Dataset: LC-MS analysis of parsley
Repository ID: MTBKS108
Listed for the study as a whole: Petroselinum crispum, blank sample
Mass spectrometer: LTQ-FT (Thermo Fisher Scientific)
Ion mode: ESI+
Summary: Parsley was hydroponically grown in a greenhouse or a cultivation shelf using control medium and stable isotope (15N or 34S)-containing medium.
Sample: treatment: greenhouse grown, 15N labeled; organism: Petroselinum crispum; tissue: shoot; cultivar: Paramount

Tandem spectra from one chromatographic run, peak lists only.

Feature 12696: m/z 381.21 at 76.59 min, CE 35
MINOR: 191.02; 193.20; 195.25; 203.18; 206.97; 209.16; 262.15; 265.00; 278.93; 281.23; 287.50; 289.40; 293.25; 294.47; 303.06; 304.27; 307.35; 321.47; 323.06; 335.13; 339.07; 340.86; 345.21; 364.26; 366.18
MAJOR: 251.04; 362.70; 363.34

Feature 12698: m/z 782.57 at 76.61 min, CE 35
MINOR: 271.36; 349.81; 367.18; 480.56; 596.22; 619.33; 633.29; 732.84
MAJOR: 232.25; 441.15; 447.13; 451.22; 472.36; 502.54; 520.48; 522.34; 529.07; 583.70; 617.76; 649.10; 678.49; 710.35; 714.31; 722.45; 738.27; 746.76; 764.44; 765.31

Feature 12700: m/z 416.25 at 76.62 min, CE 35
MINOR: 165.33; 179.04; 190.99; 221.10; 223.24; 265.23; 267.32; 273.20; 287.09; 296.99; 302.29; 322.65; 327.44; 329.18; 331.27; 343.18; 345.26; 353.05; 371.13; 389.40; 399.92
MAJOR: 203.22; 254.97; 333.18; 357.26; 381.18; 382.00; 399.23

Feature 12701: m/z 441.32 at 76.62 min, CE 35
MINOR: 183.07; 191.11; 193.28; 261.06; 270.87; 291.14; 306.98; 311.22; 315.23; 327.01; 351.39; 355.38; 369.67; 383.32; 385.31; 396.80; 397.46; 398.99; 401.36; 426.46; 428.48; 434.34
MAJOR: 221.22; 222.29; 223.21; 297.05; 407.38; 425.45

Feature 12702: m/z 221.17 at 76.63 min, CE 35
MINOR: 106.99; 177.04; 195.08; 207.03
MAJOR: 104.97; 105.95; 122.99; 124.00; 125.02

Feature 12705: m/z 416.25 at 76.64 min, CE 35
MINOR: 161.00; 177.21; 199.06; 213.30; 220.89; 227.06; 235.13; 255.04; 262.96; 271.21; 275.26; 281.23; 293.21; 324.59; 327.03; 333.16; 345.41; 349.88; 369.30; 371.06; 398.44; 400.01
MAJOR: 175.03; 233.29; 329.12; 357.33; 382.06; 399.12

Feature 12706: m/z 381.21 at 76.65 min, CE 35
MINOR: 131.14; 143.27; 193.89; 207.05; 217.09; 218.89; 239.36; 249.13; 265.16; 282.23; 283.07; 293.20; 295.04; 305.25; 319.28; 321.47; 323.01; 335.24; 345.41; 372.24; 381.43
MAJOR: 250.99; 363.17

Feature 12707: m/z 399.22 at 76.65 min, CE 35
MINOR: 134.05; 169.00; 251.18; 253.21; 283.07; 311.13; 322.66; 369.70; 383.13; 390.45; 399.22
MAJOR: 151.11; 214.93; 228.91; 239.20; 255.14; 269.05; 279.29; 325.35; 327.12; 341.40; 351.42; 353.30; 355.11; 363.20; 371.17; 379.24; 381.24

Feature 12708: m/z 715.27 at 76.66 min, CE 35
MAJOR: 250.99; 336.98; 373.00; 393.11; 437.39; 439.26; 441.34; 443.29; 446.07; 459.37; 462.11; 464.11; 479.25; 487.28; 488.92; 499.07; 521.19; 525.19; 539.35; 553.43; 559.64; 573.28; 634.06; 653.54; 660.93; 669.47; 697.44; 698.41

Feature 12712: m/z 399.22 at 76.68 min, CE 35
MINOR: 161.05; 177.12; 178.86; 207.20; 251.30; 253.09; 267.28; 277.18; 295.30; 312.77; 325.30; 327.10; 338.59; 341.30; 350.16; 356.63; 367.79; 380.19; 398.86
MAJOR: 209.01; 233.12; 237.14; 255.05; 283.16; 311.06; 324.42; 353.07; 381.36

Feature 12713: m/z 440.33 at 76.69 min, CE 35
MINOR: 182.11; 194.14; 271.35; 278.00; 294.28; 310.15; 378.59; 381.11; 412.15; 440.51
MAJOR: 150.29; 220.96; 243.24; 253.19; 253.95; 267.13; 268.29; 292.18; 302.35; 312.56; 330.32; 337.98; 338.79; 382.34; 383.42; 394.18; 395.14; 422.23

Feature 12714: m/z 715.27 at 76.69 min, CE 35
MAJOR: 297.24; 307.07; 309.50; 311.18; 325.44; 372.11; 409.13; 412.68; 431.56; 452.88; 455.10; 501.37; 503.15; 528.57; 553.45; 571.18; 582.45; 604.69; 607.15; 612.38; 627.29; 655.54; 657.12; 663.57; 667.86; 678.73; 697.03; 697.79

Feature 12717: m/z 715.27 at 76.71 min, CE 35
MAJOR: 248.98; 254.13; 324.06; 326.20; 327.35; 329.40; 337.19; 340.83; 356.23; 391.63; 397.46; 403.25; 429.16; 430.05; 457.49; 481.36; 495.30; 526.19; 528.26; 541.45; 546.86; 567.95; 602.32; 651.28; 657.89; 681.00; 696.43; 697.14

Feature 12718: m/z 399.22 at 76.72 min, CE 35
MINOR: 160.68; 181.14; 227.12; 238.95; 242.54; 251.29; 255.02; 256.66; 259.25; 265.40; 268.75; 271.03; 275.15; 285.03; 295.18; 311.03; 336.92; 353.24; 355.11; 363.04; 371.26; 399.14
MAJOR: 298.57; 313.00; 339.08; 341.24; 380.14; 381.25

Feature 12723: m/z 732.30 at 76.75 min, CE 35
MINOR: 365.41; 564.72; 567.55
MAJOR: 329.40; 352.30; 357.24; 479.49; 506.08; 522.10; 547.14; 550.33; 552.48; 565.47; 570.42; 583.66; 589.63; 628.44; 641.30; 641.93; 660.71; 670.51; 671.75; 673.52; 696.70; 699.50; 713.63; 714.53; 715.92

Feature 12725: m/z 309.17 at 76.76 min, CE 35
MINOR: 96.91; 109.28; 123.03; 126.92; 134.95; 137.00; 162.84; 165.00; 174.84; 190.96; 221.06; 231.14; 245.18; 247.08; 249.07; 273.46; 277.15; 280.68; 309.13
MAJOR: 102.88; 146.92; 179.09; 189.15; 235.12; 251.13; 263.24; 266.95; 291.18

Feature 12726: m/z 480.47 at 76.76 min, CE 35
MINOR: 141.13; 217.08; 279.38; 296.31; 346.13; 362.78; 376.28; 383.19; 387.45; 393.22; 403.61; 406.64; 435.28; 441.31; 444.87; 461.52; 470.99
MAJOR: 191.25; 236.35; 256.55; 263.15; 350.32; 360.09; 434.21; 450.11; 462.60; 463.26; 466.39

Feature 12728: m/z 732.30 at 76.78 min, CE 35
MAJOR: 247.85; 290.27; 327.20; 349.93; 385.26; 417.54; 433.84; 446.30; 487.96; 502.33; 517.56; 525.36; 534.56; 586.22; 590.68; 615.58; 627.61; 633.63; 642.22; 654.26; 674.09; 685.76; 688.58; 695.81; 696.90; 702.91; 713.52; 714.37

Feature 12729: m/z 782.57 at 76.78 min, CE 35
MINOR: 255.13; 321.16; 331.21; 345.19; 465.37; 481.10; 491.46; 493.98; 502.34; 547.36; 557.32; 595.32; 603.34; 651.80; 665.90; 695.49; 739.38; 764.71; 765.37
MAJOR: 421.08; 503.36; 518.88; 535.57; 561.55; 621.36; 651.09; 747.08; 751.41

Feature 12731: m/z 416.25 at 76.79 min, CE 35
MINOR: 123.06; 137.38; 197.96; 221.18; 226.05; 238.14; 246.08; 253.03; 256.21; 281.20; 293.28; 294.15; 311.10; 341.03; 345.99; 350.41; 358.20; 365.34; 372.84; 377.08; 381.06; 386.99; 390.05; 399.52; 401.28
MAJOR: 382.16; 383.06; 400.43

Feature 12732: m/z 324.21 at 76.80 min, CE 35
MINOR: 212.20
MAJOR: 268.14

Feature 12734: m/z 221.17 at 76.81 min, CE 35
MAJOR: 104.99; 105.97; 122.97; 123.97

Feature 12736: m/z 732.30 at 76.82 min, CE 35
MAJOR: 220.67; 269.13; 297.25; 317.43; 347.29; 356.34; 409.29; 423.40; 446.47; 458.88; 500.20; 503.68; 543.22; 551.44; 557.25; 567.14; 569.11; 570.20; 599.72; 600.34; 619.91; 631.73; 666.85; 673.79; 696.08; 697.71; 713.58; 715.44

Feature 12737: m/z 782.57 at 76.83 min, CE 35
MAJOR: 248.22; 278.75; 313.05; 375.08; 414.30; 445.20; 448.94; 479.17; 481.20; 493.46; 508.62; 519.08; 522.73; 527.33; 547.23; 551.71; 572.41; 586.92; 601.17; 617.06; 651.01; 691.46; 709.82; 723.54; 739.35; 750.25; 764.80; 765.49

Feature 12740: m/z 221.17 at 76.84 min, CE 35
MAJOR: 104.95; 106.07; 123.00; 123.99

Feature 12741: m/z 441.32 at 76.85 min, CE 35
MINOR: 173.05; 179.01; 219.14; 235.29; 267.34; 279.00; 293.24; 295.31; 307.28; 311.15; 316.20; 323.25; 326.89; 337.21; 339.14; 367.22; 368.33; 383.09; 397.26; 401.06; 404.98; 411.45; 431.64
MAJOR: 221.17; 299.17; 395.18; 423.22; 423.83

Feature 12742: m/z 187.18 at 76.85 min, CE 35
MINOR: 70.92; 74.93; 89.02; 145.09
MAJOR: 117.00

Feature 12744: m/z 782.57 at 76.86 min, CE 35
MINOR: 270.81; 503.19; 520.31; 573.15; 578.16; 581.50; 618.95; 631.25; 685.38; 725.91
MAJOR: 235.16; 298.42; 339.19; 390.17; 397.32; 447.04; 519.04; 566.28; 589.07; 621.60; 638.77; 651.12; 665.41; 679.32; 693.57; 700.63; 747.24; 765.00

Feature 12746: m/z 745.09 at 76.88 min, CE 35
MINOR: 572.18; 674.06; 721.64
MAJOR: 703.92

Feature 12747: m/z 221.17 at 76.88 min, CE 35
MAJOR: 105.02; 105.97; 122.95; 124.01

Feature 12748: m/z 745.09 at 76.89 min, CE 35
MINOR: 487.19; 572.95; 675.06; 700.08; 701.48; 723.19; 727.40
MAJOR: 704.24; 704.97; 722.41

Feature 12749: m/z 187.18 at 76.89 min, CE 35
MINOR: 70.96; 75.01; 89.05; 145.05
MAJOR: 116.97

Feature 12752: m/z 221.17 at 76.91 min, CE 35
MAJOR: 104.96; 122.93

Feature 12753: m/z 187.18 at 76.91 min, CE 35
MINOR: 71.00; 74.98; 89.00; 99.03; 145.06
MAJOR: 116.98

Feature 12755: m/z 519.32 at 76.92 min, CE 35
MINOR: 433.05; 475.17
MAJOR: 185.08; 271.02; 501.34

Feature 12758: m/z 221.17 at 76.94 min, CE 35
MAJOR: 105.02; 122.96

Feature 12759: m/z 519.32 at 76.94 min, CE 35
MINOR: 355.26; 433.18; 475.06
MAJOR: 184.99; 271.05; 501.44

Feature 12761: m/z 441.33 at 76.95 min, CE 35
MINOR: 205.54; 211.19; 248.72; 254.94; 265.20; 315.25; 331.35; 357.26; 363.05; 381.23; 383.27; 406.27; 411.22; 419.26; 424.41
MAJOR: 180.92; 221.20; 232.34; 293.24; 295.08; 299.28; 309.00; 311.29; 324.68; 353.09; 367.69; 395.23; 423.22

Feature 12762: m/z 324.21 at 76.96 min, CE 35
MINOR: 212.16
MAJOR: 268.13

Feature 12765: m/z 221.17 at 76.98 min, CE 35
MAJOR: 104.96; 122.95

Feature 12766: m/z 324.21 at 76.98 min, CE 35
MINOR: 212.15
MAJOR: 268.20

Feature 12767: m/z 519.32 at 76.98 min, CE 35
MINOR: 461.21
MAJOR: 185.09; 271.13; 433.14; 501.36

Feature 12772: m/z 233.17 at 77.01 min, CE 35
MINOR: 85.03; 129.09; 191.08; 212.08; 215.12
MAJOR: 104.97; 122.97; 149.03

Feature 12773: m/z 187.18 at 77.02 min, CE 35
MINOR: 70.95; 71.97; 74.93; 89.03; 90.00; 145.06; 146.03
MAJOR: 117.01; 117.99

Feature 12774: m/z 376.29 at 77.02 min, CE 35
MINOR: 137.13; 164.27; 204.16; 277.87; 312.96; 336.44
MAJOR: 138.63; 167.09; 169.10; 197.22; 208.16; 239.01; 255.30; 279.09; 287.17; 314.16; 316.50; 318.07; 326.60; 331.69; 334.40; 341.38; 346.32; 357.80; 358.42; 361.22; 366.00; 376.33

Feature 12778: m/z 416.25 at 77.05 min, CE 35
MINOR: 191.12; 309.05; 338.97; 340.07; 379.69; 380.30; 397.24; 399.11
MAJOR: 380.97; 398.35

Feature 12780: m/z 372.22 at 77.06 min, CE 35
MINOR: 187.16; 203.22; 296.14; 312.44; 313.40; 326.97; 336.42; 337.46; 340.74; 342.43; 363.46
MAJOR: 283.29; 354.29; 355.24

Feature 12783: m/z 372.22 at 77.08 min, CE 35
MINOR: 165.72; 214.56; 237.31; 267.31; 272.61; 277.14; 294.18; 295.26; 296.40; 308.93; 311.38; 312.17; 313.19; 314.07; 314.94; 323.06; 326.25; 327.12; 336.42; 337.43; 353.65; 368.51
MAJOR: 283.29; 354.27; 355.13

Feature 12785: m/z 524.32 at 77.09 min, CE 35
MINOR: 219.11; 293.19; 325.17; 418.90; 434.08
MAJOR: 193.26; 237.25; 253.23; 260.78; 267.05; 278.06; 278.71; 286.40; 305.60; 308.21; 340.13; 351.17; 369.24; 379.48; 394.10; 422.53; 449.33; 464.40; 467.05; 489.29; 505.78; 506.91; 515.59

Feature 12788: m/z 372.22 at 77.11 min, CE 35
MINOR: 185.05; 206.19; 227.22; 296.14; 308.87; 310.23; 312.21; 318.37; 322.99; 326.23; 327.10; 336.25; 337.26; 340.58; 341.37; 345.15; 353.60
MAJOR: 283.32; 354.37; 355.30

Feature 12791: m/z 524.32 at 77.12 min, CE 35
MAJOR: 207.06; 210.02; 253.21; 298.26; 310.40; 316.31; 319.09; 325.48; 377.32; 383.53; 404.46; 409.29; 432.68; 436.95; 447.17; 460.35; 464.56; 466.28; 478.06; 479.97; 486.22; 489.40; 491.97; 496.42; 497.93; 501.16; 506.38; 507.26
